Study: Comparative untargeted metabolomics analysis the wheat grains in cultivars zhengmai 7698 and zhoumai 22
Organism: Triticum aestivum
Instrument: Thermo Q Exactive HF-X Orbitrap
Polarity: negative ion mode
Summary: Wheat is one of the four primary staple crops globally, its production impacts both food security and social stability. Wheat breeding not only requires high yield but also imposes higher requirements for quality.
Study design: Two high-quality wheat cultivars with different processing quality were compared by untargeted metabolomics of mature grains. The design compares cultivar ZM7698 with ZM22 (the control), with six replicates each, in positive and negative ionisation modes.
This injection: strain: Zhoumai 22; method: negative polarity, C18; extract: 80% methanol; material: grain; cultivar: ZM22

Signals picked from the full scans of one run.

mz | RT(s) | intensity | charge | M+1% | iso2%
515.1852 | 430 | 2.4e6 | 1 | 23 | -
353.2334 | 430 | 2.1e6 | 1 | 26 | -
293.2123 | 430 | 2.6e6 | 1 | 24 | -
277.1809 | 430 | 2.4e6 | - | - | -
325.2384 | 430 | 1.7e6 | - | - | -
299.1628 | 430 | 1.3e6 | - | - | -
397.1907 | 431 | 3.0e6 | - | - | -
288.0854 | 431 | 3.0e6 | - | - | -
356.0727 | 431 | 1.9e6 | - | - | -
449.2138 | 432 | 9.8e6 | 1 | 23 | -
335.2206 | 432 | 8.7e6 | 1 | 19 | -
517.2009 | 432 | 6.4e6 | 1 | 25 | -
585.1887 | 432 | 3.8e6 | 1 | 26 | -
295.2278 | 432 | 3.6e6 | 1 | 23 | -
183.1383 | 432 | 3.3e6 | - | - | -
653.1763 | 432 | 2.2e6 | - | - | -
371.1972 | 432 | 1.8e6 | - | - | -
282.9812 | 432 | 1.7e6 | - | - | -
413.2546 | 432 | 1.5e6 | - | - | -
849.5139 | 432 | 3.9e6 | 1 | 47 | 15
277.1444 | 433 | 2.6e6 | - | - | -
380.2808 | 433 | 1.4e6 | - | - | -
185.0776 | 433 | 1.4e6 | - | - | -
407.2803 | 434 | 2.9e6 | 1 | 23 | -
449.2312 | 435 | 2.3e6 | 1 | 23 | -
365.2696 | 435 | 5.4e6 | 1 | 22 | -
596.3209 | 435 | 2.9e6 | 1 | 27 | -
520.3045 | 435 | 1.3e6 | - | - | -
433.2572 | 435 | 1.3e6 | - | - | -
580.3261 | 436 | 3.1e6 | 1 | 32 | -
201.1127 | 437 | 2.9e6 | - | - | -
247.1702 | 438 | 2.9e6 | 1 | 20 | -
355.1188 | 438 | 1.6e6 | - | - | -
289.1810 | 439 | 1.5e6 | - | - | -
271.1915 | 440 | 4.5e6 | 1 | 18 | 14
293.1731 | 440 | 2.9e6 | 1 | 17 | -
356.2442 | 440 | 1.3e6 | - | - | -
304.9140 | 440 | 1.7e6 | - | - | -
283.1915 | 441 | 1.4e6 | - | - | -
347.2591 | 441 | 1.4e6 | - | - | -
215.1648 | 442 | 8.4e6 | 1 | 13 | -
283.1527 | 442 | 5.3e6 | 1 | 13 | -
164.9264 | 442 | 1.4e6 | - | - | -
160.9759 | 442 | 7.6e6 | - | - | -
447.3118 | 442 | 1.4e6 | 1 | 30 | -
389.2810 | 443 | 2.3e6 | 1 | 23 | -
341.2698 | 443 | 1.6e6 | - | - | -
267.1966 | 444 | 3.4e6 | 1 | 17 | -
315.2541 | 445 | 7.0e6 | 1 | 20 | -
383.2419 | 445 | 1.8e6 | 1 | 20 | -
381.2647 | 445 | 1.8e6 | - | - | -
369.2282 | 445 | 1.4e6 | 1 | 22 | -
587.2845 | 445 | 1.4e6 | 1 | 28 | -
468.9704 | 446 | 5.0e6 | 1 | 10 | -
512.9603 | 446 | 2.4e6 | - | - | -
503.3018 | 446 | 1.3e6 | 1 | 37 | -
257.2122 | 446 | 1.3e6 | - | - | -
251.1323 | 446 | 1.3e6 | - | - | -
377.1943 | 447 | 1.7e6 | 1 | 18 | -
487.3067 | 448 | 2.2e6 | 1 | 38 | -
643.1729 | 449 | 3.8e6 | 1 | 36 | -
597.1672 | 449 | 3.3e6 | 1 | 32 | -
475.2701 | 449 | 3.2e6 | 1 | 30 | -
431.2649 | 449 | 2.0e6 | 1 | 23 | -
665.1551 | 449 | 2.9e6 | 1 | 30 | -
733.1426 | 449 | 2.4e6 | 1 | 28 | -
373.0449 | 449 | 2.0e6 | 1 | 28 | 20
569.1681 | 449 | 1.5e6 | 1 | 33 | -
801.1299 | 449 | 1.4e6 | 1 | 37 | -
553.2043 | 449 | 1.4e6 | - | - | -
291.1966 | 450 | 9.9e6 | 1 | 22 | -
347.2226 | 450 | 6.0e6 | 1 | 21 | -
415.2702 | 450 | 4.3e6 | 1 | 23 | 14
337.1996 | 450 | 2.5e6 | - | - | -
359.1840 | 451 | 1.3e6 | - | - | -
275.2017 | 452 | 6.8e6 | 1 | 19 | -
429.1869 | 452 | 5.6e6 | 1 | 24 | -
497.1742 | 452 | 3.8e6 | 1 | 22 | -
565.1615 | 452 | 2.6e6 | 1 | 23 | -
633.1489 | 452 | 1.5e6 | 1 | 28 | -
235.1701 | 453 | 2.6e6 | 1 | 14 | -
360.2545 | 453 | 1.3e6 | - | - | -
556.3257 | 454 | 6.6e6 | 1 | 26 | 6
624.3134 | 454 | 1.3e6 | - | - | -
363.2156 | 455 | 3.4e6 | 1 | 24 | -
496.3047 | 455 | 3.1e6 | 1 | 25 | -
306.2074 | 455 | 1.3e6 | - | - | -
256.1918 | 456 | 2.4e6 | 1 | 16 | -
269.2123 | 458 | 9.9e6 | 1 | 20 | -
243.1964 | 458 | 3.8e6 | 1 | 14 | -
311.1841 | 458 | 1.4e6 | - | - | -
362.2913 | 458 | 1.4e6 | - | - | -
383.2416 | 459 | 3.5e6 | 1 | 21 | -
295.1914 | 459 | 2.2e6 | 1 | 22 | -
215.1648 | 459 | 1.6e6 | - | - | -
358.2600 | 461 | 1.7e6 | 1 | 24 | -
399.2179 | 461 | 1.7e6 | 1 | 26 | -
199.1334 | 461 | 1.4e6 | - | - | -
310.9310 | 462 | 8.9e6 | - | - | -
165.0400 | 462 | 7.6e6 | - | - | -
